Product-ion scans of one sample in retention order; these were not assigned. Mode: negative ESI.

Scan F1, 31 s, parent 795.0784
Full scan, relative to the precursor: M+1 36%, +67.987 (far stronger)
strong (>30%): 60.9079 297.0447 301.7049 701.9167 795.0768
medium (5-30%): 104.8988 113.9088 339.2039 439.4621

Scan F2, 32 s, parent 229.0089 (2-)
strong (>30%): 80.9159 229.0098
medium (5-30%): 125.8723 181.8972
weak (<5%): 99.9249 100.9251 202.8877 204.8842 209.0034 217.3454

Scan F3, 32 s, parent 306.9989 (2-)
strong (>30%): 286.9930 306.9995
medium (5-30%): 60.5577 219.0298 266.9879
weak (<5%): 59.5473 96.9589 187.6627 305.0003 317.5450

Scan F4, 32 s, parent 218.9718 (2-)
strong (>30%): 127.8698 128.8698 129.8666 160.8417 174.9896 201.8351
medium (5-30%): 61.9872 198.9817 201.8793 202.8876

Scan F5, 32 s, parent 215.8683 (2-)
strong (>30%): 125.8725
medium (5-30%): 126.8803 157.8625
weak (<5%): 170.8706

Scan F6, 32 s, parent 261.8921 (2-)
strong (>30%): 219.8454 223.8395 246.8694 261.8928
medium (5-30%): 202.8878 218.0736 220.8534 228.9030 242.9184 279.8573

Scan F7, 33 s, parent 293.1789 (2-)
strong (>30%): 96.9591 293.1799
medium (5-30%): 216.4543
weak (<5%): 60.6833 134.1224 193.1592 195.9174 252.9893

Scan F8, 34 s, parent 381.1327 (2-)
strong (>30%): 381.1342
medium (5-30%): 96.9590 154.0533 208.0750 219.0647 219.0896 240.0648 340.9890
weak (<5%): 60.5564 361.0060

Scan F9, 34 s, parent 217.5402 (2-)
strong (>30%): 127.8695
medium (5-30%): 128.8772 159.8596 172.9924 181.8973
weak (<5%): 125.8723 145.0265 172.8675

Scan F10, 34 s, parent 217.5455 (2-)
strong (>30%): 127.8695
medium (5-30%): 128.8774 159.8596 172.9928 181.8970
weak (<5%): 125.8729 145.0265 172.8674

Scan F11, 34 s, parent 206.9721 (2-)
strong (>30%): 118.9922 125.8724 127.8694 162.9823
medium (5-30%): 157.8626 159.8595 162.8384 163.8464 206.9718
weak (<5%): 75.0021

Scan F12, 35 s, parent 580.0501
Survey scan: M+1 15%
strong (>30%): 580.0498
medium (5-30%): 367.0346
weak (<5%): 60.9108 66.9461 305.3409 321.7802 491.0466 559.0327 560.0433 569.7788

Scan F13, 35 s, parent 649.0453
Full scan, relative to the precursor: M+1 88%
strong (>30%): 649.0455
medium (5-30%): 435.0226
weak (<5%): 213.0146 327.0047 347.0164 367.0196 372.4250 387.0239 580.0470 629.0430

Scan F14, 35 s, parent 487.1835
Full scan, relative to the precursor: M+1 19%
strong (>30%): 73.0397 259.1066 487.1841
medium (5-30%): 60.9104 85.0393 173.0580
weak (<5%): 301.1201 313.1178

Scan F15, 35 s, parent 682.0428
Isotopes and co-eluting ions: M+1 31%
strong (>30%): 213.0143 453.0337 682.0428
medium (5-30%): 60.9063 143.0108 239.0122 650.0499
weak (<5%): 229.0101 387.0277 561.0425

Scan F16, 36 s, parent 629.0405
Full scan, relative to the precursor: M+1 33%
strong (>30%): 629.0394
medium (5-30%): 215.8134
weak (<5%): 105.0490 122.1030 268.9682 441.1891 609.0329

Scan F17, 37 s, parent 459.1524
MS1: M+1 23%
strong (>30%): 245.0909
medium (5-30%): 215.7986 459.1523
weak (<5%): 215.8303

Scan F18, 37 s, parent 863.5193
strong (>30%): 213.0148 219.0763
medium (5-30%): 117.0514 173.1944

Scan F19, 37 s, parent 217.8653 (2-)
strong (>30%): 127.8695
medium (5-30%): 128.8774 159.8596 181.8968
weak (<5%): 172.8671

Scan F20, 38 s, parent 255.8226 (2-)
strong (>30%): 219.8454

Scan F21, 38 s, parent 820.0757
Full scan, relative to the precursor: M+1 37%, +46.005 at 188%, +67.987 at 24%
strong (>30%): 60.9117 820.0817
medium (5-30%): 109.8572 166.9094 197.1141 516.9325 701.6229

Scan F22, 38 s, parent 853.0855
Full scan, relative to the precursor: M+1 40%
strong (>30%): 219.0444 219.0690 853.0887
medium (5-30%): 213.0143 656.8223

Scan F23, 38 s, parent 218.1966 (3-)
strong (>30%): 127.8694
medium (5-30%): 159.8595
weak (<5%): 128.8783 172.8677 174.9897 181.8976

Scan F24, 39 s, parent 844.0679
strong (>30%): 215.9831
medium (5-30%): 154.1885 155.0109 794.8806 844.0717

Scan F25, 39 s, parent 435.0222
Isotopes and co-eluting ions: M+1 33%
strong (>30%): 435.0232
weak (<5%): 233.0067 263.0547 301.7003 327.0048 329.6769 347.0110 367.0189 374.9908 415.0193

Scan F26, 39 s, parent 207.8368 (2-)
strong (>30%): 125.8725 127.8695 162.8386 163.8465
medium (5-30%): 157.8625 159.8596 207.8374

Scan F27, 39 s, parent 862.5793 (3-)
strong (>30%): 217.3985 217.4249

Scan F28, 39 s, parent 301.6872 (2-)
strong (>30%): 217.4003 221.8430 263.8899 265.8875
medium (5-30%): 60.6184 60.6214 112.9843 223.8393 248.8682 262.8820

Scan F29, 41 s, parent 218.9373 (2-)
strong (>30%): 129.8665 160.8417 174.9894 198.9821 201.8351 201.8794
medium (5-30%): 61.9871 127.8692 128.8697 202.8875

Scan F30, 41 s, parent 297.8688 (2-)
strong (>30%): 219.8454 261.8930
medium (5-30%): 112.9848 203.8752 217.4636 246.8692 260.8847
weak (<5%): 125.8724 217.4328 242.9197

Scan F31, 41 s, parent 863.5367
strong (>30%): 60.9093 97.9182 108.0797 213.0138 291.1002 435.0202 702.0120 702.1252 747.9678

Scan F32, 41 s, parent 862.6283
strong (>30%): 213.0137 316.1614 418.1813 637.5712

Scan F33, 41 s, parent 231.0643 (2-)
strong (>30%): 159.0422 184.9499 231.0638
medium (5-30%): 127.8694 132.8670 140.9598 156.9546 167.0674 181.8971 218.7234

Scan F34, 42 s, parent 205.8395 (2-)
strong (>30%): 125.8724
medium (5-30%): 157.8626 160.8416 161.8494
weak (<5%): 205.8401

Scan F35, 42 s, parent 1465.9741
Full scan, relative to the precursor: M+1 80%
strong (>30%): 712.4012
medium (5-30%): 137.1348 367.3101 571.5795 609.6505

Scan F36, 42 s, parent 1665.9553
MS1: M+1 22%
strong (>30%): 711.0723 827.7267
medium (5-30%): 154.0375 349.0662 796.1982 900.7991 1149.7626 1194.4827

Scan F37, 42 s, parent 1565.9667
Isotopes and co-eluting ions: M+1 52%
strong (>30%): 108.4052 229.1609 245.5652 275.1180 333.8031 405.2661 468.7044 602.7737 702.1947

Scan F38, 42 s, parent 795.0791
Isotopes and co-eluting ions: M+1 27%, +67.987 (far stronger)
strong (>30%): 60.9087 130.9464 153.9820 339.9758 613.0126 646.9353 701.9871 759.0250 795.0795

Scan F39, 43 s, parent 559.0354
strong (>30%): 559.0358
weak (<5%): 114.8942 440.0390 479.4391 539.0249

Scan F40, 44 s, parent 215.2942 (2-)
strong (>30%): 125.8724
medium (5-30%): 126.8803 157.8625
weak (<5%): 122.8934 170.8703

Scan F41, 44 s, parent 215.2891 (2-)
strong (>30%): 125.8724
medium (5-30%): 126.8803 157.8625
weak (<5%): 122.8933 170.8708 217.0598

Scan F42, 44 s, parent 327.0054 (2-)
strong (>30%): 327.0053
medium (5-30%): 217.0597 286.9920 306.9996
weak (<5%): 60.6387 60.6415 136.9088 141.6653 217.0334 240.9893

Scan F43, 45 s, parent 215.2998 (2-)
strong (>30%): 125.8724 157.8625
medium (5-30%): 126.8803
weak (<5%): 122.8933 170.8708 217.6387

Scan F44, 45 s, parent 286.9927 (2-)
strong (>30%): 286.9922
medium (5-30%): 219.1164 236.9941 266.9852
weak (<5%): 59.0238 60.5574 73.0395 216.9894 238.9908 246.9985

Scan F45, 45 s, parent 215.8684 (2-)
strong (>30%): 125.8724
medium (5-30%): 126.8805 157.8625
weak (<5%): 170.8705

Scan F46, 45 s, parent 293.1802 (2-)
strong (>30%): 96.9592 293.1797
weak (<5%): 218.0647 218.0901 244.9830 252.9886 272.9941

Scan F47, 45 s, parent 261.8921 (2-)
strong (>30%): 219.8454 223.8391 246.8687 261.8924
medium (5-30%): 160.8414 210.8923 218.0804 228.9025 242.9179 279.8566

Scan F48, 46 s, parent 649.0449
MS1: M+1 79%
strong (>30%): 649.0461
medium (5-30%): 215.2104 435.0226
weak (<5%): 213.0148 215.2364 327.0056 367.0175 387.0263 580.0502 629.0402

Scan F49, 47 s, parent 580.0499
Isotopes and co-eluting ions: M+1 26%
strong (>30%): 580.0498
medium (5-30%): 367.0355
weak (<5%): 60.9107 215.1584 215.1848 215.2208 347.0293 491.0464 559.0386 560.0419

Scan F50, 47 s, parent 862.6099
strong (>30%): 60.9763 63.9262 66.9546 85.0528 213.0143 329.7779 845.8108

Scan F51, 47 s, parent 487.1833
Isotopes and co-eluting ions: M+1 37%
strong (>30%): 73.0397 259.1069 487.1834
medium (5-30%): 85.0395 173.0577
weak (<5%): 216.0841 271.8962

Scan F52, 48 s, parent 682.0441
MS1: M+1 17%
strong (>30%): 213.0146 215.0800 453.0331 682.0410
medium (5-30%): 60.9163 143.0112 215.1062 229.0105 301.7058 650.0525

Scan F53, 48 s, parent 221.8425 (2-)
strong (>30%): 221.8424
weak (<5%): 162.8384 176.8367 184.8759 186.8720 202.8867 203.8315 203.8760 204.8840 216.0143

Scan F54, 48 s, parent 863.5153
strong (>30%): 60.9076 178.8306 213.0144 301.7041 312.1208 347.6822 701.5969

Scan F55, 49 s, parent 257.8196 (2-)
strong (>30%): 219.8455 221.8425

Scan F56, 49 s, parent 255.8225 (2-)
strong (>30%): 219.8454

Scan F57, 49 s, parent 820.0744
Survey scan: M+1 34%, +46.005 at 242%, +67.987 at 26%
strong (>30%): 820.0723
medium (5-30%): 57.0482 60.9108 60.9137 61.9875 70.0033 92.8996 596.9910 702.5361

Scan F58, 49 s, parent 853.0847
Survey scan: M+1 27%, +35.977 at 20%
strong (>30%): 60.9065 60.9095 702.4988 853.0863
medium (5-30%): 69.0453 726.6422 817.7587

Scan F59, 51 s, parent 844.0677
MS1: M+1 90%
strong (>30%): 71.0251 169.9102 182.9867 183.8591 206.9278 725.4266 753.2609 844.0735

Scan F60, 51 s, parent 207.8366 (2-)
strong (>30%): 125.8724 127.8695 162.8386 163.8465
medium (5-30%): 157.8625 159.8595 207.8368

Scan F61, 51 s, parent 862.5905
strong (>30%): 213.0138 219.0379
medium (5-30%): 79.9100 105.8809 143.9564 167.8860 183.2138 291.7439 605.2679

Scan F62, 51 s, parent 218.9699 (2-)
strong (>30%): 127.8698 128.8698 129.8665 160.8417 174.9895 184.8763 198.9820 201.8345 202.8871 215.9698

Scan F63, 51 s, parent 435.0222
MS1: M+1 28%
strong (>30%): 435.0232
medium (5-30%): 215.9710
weak (<5%): 180.9859 306.9986 327.0078 347.0109 367.0196 415.0164

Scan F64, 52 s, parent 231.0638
strong (>30%): 159.0421 184.9501 231.0639
medium (5-30%): 99.9248 127.8697 140.9600 156.9551 167.0673 175.9409 181.8972

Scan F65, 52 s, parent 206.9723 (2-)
strong (>30%): 118.9922 125.8725 127.8695 162.9824
medium (5-30%): 75.0022 157.8626 159.8596 162.8384 163.8465 206.9716

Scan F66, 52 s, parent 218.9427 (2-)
strong (>30%): 127.8691 128.8696 129.8665 160.8417 174.9895 198.9818 201.8346
medium (5-30%): 161.8562 184.8759 202.8872

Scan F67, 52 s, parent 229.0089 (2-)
strong (>30%): 80.9158 229.0097
medium (5-30%): 125.8724 181.8970
weak (<5%): 157.8623 182.9545 202.8873 204.8846 209.0033 219.0420

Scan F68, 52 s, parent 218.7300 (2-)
strong (>30%): 127.8694 128.8702 174.9899 198.9824
medium (5-30%): 159.8598 170.9871 175.0374 178.9930 190.9917 198.9999

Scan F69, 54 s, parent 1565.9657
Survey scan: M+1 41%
strong (>30%): 353.5700 708.9200 1330.3544
medium (5-30%): 151.2186 209.2911

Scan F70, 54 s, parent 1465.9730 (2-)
strong (>30%): 219.4061
medium (5-30%): 111.3622 115.2329 147.6585 151.2507

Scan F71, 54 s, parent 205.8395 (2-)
strong (>30%): 125.8724
medium (5-30%): 157.8625 160.8416 161.8494
weak (<5%): 162.9825 205.8396

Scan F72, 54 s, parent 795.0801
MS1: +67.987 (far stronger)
strong (>30%): 60.6223 217.4089 795.0753
medium (5-30%): 63.1892 82.4667 144.5045 199.4509 213.0156 254.1555

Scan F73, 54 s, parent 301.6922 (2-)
strong (>30%): 217.3992 221.8426 263.8899 265.8870
medium (5-30%): 60.6220 103.9420 223.8397 248.8671 262.8822 264.8793

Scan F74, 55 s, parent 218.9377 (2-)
strong (>30%): 127.8696 128.8699 129.8665 160.8417 174.9897 184.8764 201.8343 201.8793 202.8867
medium (5-30%): 198.9816

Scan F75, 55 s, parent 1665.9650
strong (>30%): 217.0444 217.0710 1288.7507
medium (5-30%): 158.5600 179.6216 182.1258 312.5003 671.9890 840.3968 1561.4968

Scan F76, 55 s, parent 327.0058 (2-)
strong (>30%): 327.0054
medium (5-30%): 216.4455 286.9921 306.9997
weak (<5%): 52.3591 60.6846 159.0381 164.8367 175.3653 278.9861

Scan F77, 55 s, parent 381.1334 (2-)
strong (>30%): 381.1344
medium (5-30%): 96.9589 154.0533 208.0752 219.0352 240.0656 340.9865
weak (<5%): 60.5606 125.8733 360.9939

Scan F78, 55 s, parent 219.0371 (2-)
strong (>30%): 127.8697 129.8667 160.8418 161.8564 174.9895 201.8352
medium (5-30%): 128.8694 198.9819 201.8795 202.8870

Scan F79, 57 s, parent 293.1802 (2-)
strong (>30%): 96.9591 293.1797
medium (5-30%): 217.6385
weak (<5%): 164.8358 252.9904 272.9955

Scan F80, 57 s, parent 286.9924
strong (>30%): 286.9927
medium (5-30%): 219.0633 266.9843
weak (<5%): 59.0240 216.9891 226.9926 233.8813 236.9956 246.9996 272.7356

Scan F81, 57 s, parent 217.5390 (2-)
strong (>30%): 127.8695
medium (5-30%): 128.8772 145.0263 159.8595 172.9924 181.8972
weak (<5%): 125.8725 172.8676

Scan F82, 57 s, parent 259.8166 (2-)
strong (>30%): 221.8424 223.8394
weak (<5%): 219.0651

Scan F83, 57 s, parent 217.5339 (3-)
strong (>30%): 127.8695
medium (5-30%): 159.8596 172.9926
weak (<5%): 125.8726 128.8770 145.0265 172.8674 181.8972

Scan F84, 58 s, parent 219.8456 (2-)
strong (>30%): 219.8454
weak (<5%): 129.8665 160.8417 161.8563 184.8755 201.8348 201.8791 202.8867

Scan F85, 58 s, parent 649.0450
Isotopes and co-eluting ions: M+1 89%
strong (>30%): 649.0459
medium (5-30%): 215.2045 215.2311 435.0226
weak (<5%): 213.0141 327.0048 347.0129 367.0198 580.0520 629.0395

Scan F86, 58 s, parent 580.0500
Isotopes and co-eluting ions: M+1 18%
strong (>30%): 580.0500
medium (5-30%): 215.2056 367.0347
weak (<5%): 215.1471 215.1725 215.2398 471.0280 491.0500 559.0349 560.0429

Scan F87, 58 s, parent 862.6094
strong (>30%): 77.0836 94.9244 94.9679 153.0259 169.0722 190.2198 213.0151 381.4553 466.0701 524.6061

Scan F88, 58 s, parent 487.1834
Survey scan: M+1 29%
strong (>30%): 73.0397 259.1066 487.1832
medium (5-30%): 85.0397 173.0573
weak (<5%): 446.9922

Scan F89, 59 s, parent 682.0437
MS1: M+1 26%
strong (>30%): 453.0337 682.0428
medium (5-30%): 60.9086 143.0110 213.0151 229.0089 650.0565
weak (<5%): 432.0614 507.1107 518.8380

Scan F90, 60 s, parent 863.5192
strong (>30%): 215.0732 215.0994
medium (5-30%): 60.9148 129.0857 213.0147 403.8919 406.2570 435.0200 448.9434 608.8852

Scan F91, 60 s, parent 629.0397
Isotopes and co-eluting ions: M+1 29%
strong (>30%): 629.0391
medium (5-30%): 216.0109
weak (<5%): 257.0511 301.7068 309.3538 501.0199

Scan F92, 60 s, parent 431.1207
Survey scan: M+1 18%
strong (>30%): 173.0580 199.0374 231.0752
medium (5-30%): 143.0493 171.0562 216.0007 231.0106 390.9895 411.0070 431.1154

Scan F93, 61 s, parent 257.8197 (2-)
strong (>30%): 219.8455 221.8425

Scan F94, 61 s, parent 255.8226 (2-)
strong (>30%): 219.8454

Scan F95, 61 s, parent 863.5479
strong (>30%): 213.0147 215.7924 215.8181
medium (5-30%): 65.0881 270.9996 387.6900

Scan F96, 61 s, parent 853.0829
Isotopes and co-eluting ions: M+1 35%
strong (>30%): 60.9088 853.0859
medium (5-30%): 213.0135 391.4283 613.8901

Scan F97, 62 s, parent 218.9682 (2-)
strong (>30%): 127.8700 129.8665 160.8417 174.9898 201.8352 202.8867
medium (5-30%): 128.8696 184.8764 198.9821 201.8790

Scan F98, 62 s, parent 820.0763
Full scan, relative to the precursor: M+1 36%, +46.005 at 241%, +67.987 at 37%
strong (>30%): 60.9114 820.0731
medium (5-30%): 58.0848 144.9571 243.1290 512.3466 642.6999 702.4197

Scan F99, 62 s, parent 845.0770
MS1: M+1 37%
strong (>30%): 68.8871 75.1024 80.9292 121.0547 160.1748 272.9348 412.3496 532.5762 552.4006 845.0729

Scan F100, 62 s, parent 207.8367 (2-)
strong (>30%): 125.8725 127.8695 162.8386 163.8465
medium (5-30%): 157.8625 159.8596 207.8370

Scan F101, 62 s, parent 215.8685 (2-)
strong (>30%): 125.8725
medium (5-30%): 126.8805 157.8625
weak (<5%): 170.8703

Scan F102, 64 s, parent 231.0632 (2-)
strong (>30%): 159.0420 184.9500 231.0638
medium (5-30%): 99.9249 127.8695 140.9599 156.9547 167.0674 181.8972 215.9852

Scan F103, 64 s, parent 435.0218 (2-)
strong (>30%): 435.0233
weak (<5%): 60.5912 218.0817 327.0077 347.0118 367.0175 374.9893 395.0080 415.0192

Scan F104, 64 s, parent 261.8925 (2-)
strong (>30%): 219.8456 223.8394 246.8694 261.8928
medium (5-30%): 210.8928 219.0332 225.8367 228.9031 242.9182 279.8571

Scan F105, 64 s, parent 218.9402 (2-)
strong (>30%): 127.8700 129.8667 160.8419 174.9897 184.8767 201.8348 201.8792 217.3183
medium (5-30%): 128.8696 198.9818

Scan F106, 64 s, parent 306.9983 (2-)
strong (>30%): 306.9993
medium (5-30%): 217.3123 266.9882 286.9917
weak (<5%): 60.6255 96.9591 162.8381 173.0234 217.3380 238.9941

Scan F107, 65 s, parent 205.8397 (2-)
strong (>30%): 125.8724
medium (5-30%): 157.8625 160.8416 161.8494
weak (<5%): 205.8397

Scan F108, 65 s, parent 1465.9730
strong (>30%): 162.1205 377.0684 464.4218 507.9220 570.9500 1016.8206 1161.0203

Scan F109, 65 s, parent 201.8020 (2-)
strong (>30%): 164.8357 166.8327 201.8019

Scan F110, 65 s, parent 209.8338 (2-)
strong (>30%): 127.8695 129.8665 164.8356 165.8435
medium (5-30%): 159.8595 161.8566 209.8340

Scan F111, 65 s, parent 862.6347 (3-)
strong (>30%): 301.7099 702.5361

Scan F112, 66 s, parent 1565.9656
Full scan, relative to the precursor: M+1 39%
strong (>30%): 201.4331 712.2513
medium (5-30%): 195.5436 648.4736 650.1166

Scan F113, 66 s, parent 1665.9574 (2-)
strong (>30%): 215.4139
medium (5-30%): 161.3235 178.7550 215.3879 316.8785

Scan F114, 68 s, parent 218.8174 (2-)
strong (>30%): 160.8416
medium (5-30%): 218.8171

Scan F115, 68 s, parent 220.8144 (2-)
strong (>30%): 162.8386
medium (5-30%): 220.8142
weak (<5%): 160.8416

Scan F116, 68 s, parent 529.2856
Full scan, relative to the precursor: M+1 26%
strong (>30%): 529.2850
medium (5-30%): 96.9592
weak (<5%): 57.0334 87.0076 112.9844 121.0285 135.8965 165.0188 252.2953 338.9542

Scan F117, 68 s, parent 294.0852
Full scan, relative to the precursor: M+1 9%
strong (>30%): 178.0367 234.0633 294.0847
medium (5-30%): 59.0128 192.0414 206.0683 207.0392
weak (<5%): 164.0461 189.0418 216.0533

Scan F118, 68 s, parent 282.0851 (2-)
strong (>30%): 150.0415
medium (5-30%): 133.0148 282.0848

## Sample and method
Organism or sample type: Danio rerio
Acquired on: Thermo Q Exactive HF-X Orbitrap
Method: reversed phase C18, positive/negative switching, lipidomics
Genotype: tango2 mutant
Time: 4 weeks
Material: muscle
Run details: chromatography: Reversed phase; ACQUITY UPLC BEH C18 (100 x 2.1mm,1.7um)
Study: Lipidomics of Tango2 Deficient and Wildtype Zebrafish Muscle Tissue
